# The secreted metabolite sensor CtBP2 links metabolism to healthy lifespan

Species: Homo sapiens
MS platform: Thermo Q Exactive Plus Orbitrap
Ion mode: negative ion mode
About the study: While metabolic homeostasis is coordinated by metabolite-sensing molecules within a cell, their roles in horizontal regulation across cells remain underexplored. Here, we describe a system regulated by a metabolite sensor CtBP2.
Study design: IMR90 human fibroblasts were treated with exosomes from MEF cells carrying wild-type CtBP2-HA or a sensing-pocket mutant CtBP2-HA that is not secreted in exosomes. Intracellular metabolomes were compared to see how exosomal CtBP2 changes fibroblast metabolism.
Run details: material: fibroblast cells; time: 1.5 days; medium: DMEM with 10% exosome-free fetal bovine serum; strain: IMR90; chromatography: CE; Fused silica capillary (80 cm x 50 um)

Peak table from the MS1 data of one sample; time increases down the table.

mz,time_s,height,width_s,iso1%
176.936,300,7.4e3,4,-
145.058,300,6.9e3,2,-
228.064,300,6.6e3,3,-
116.072,300,2.3e5,3,6
74.025,300,2.0e5,3,2
118.051,300,1.8e5,4,-
667.014,300,1.1e4,8,-
214.048,302,2.2e5,4,6
203.082,302,1.5e5,7,12
396.127,302,5.4e4,4,-
116.050,302,2.0e4,5,-
101.024,302,1.7e4,2,-
365.135,302,6.2e3,4,-
494.104,302,5.8e3,4,-
78.959,302,2.8e5,5,-
312.025,302,1.9e4,4,-
94.981,302,9.9e3,9,-
378.029,302,5.6e3,18,-
71.014,303,8.6e3,3,-
426.161,303,6.7e3,5,-
127.051,303,5.5e4,3,-
163.040,303,1.2e4,3,-
597.060,303,5.8e3,10,-
174.947,303,4.9e3,8,-
412.145,303,4.9e3,5,-
446.187,303,4.8e3,7,-
104.035,304,1.0e5,6,-
147.045,304,1.7e4,4,-
533.190,304,1.5e4,8,58
150.039,304,7.7e3,11,-
280.994,304,7.2e3,5,-
118.051,304,3.0e5,2,-
278.043,304,9.9e3,8,-
763.349,304,5.7e3,7,-
264.109,304,5.7e3,6,-
487.178,304,5.2e3,7,-
149.045,305,7.4e3,4,-
251.077,305,5.4e3,5,-
239.077,305,3.8e4,6,11
181.076,305,2.2e4,11,-
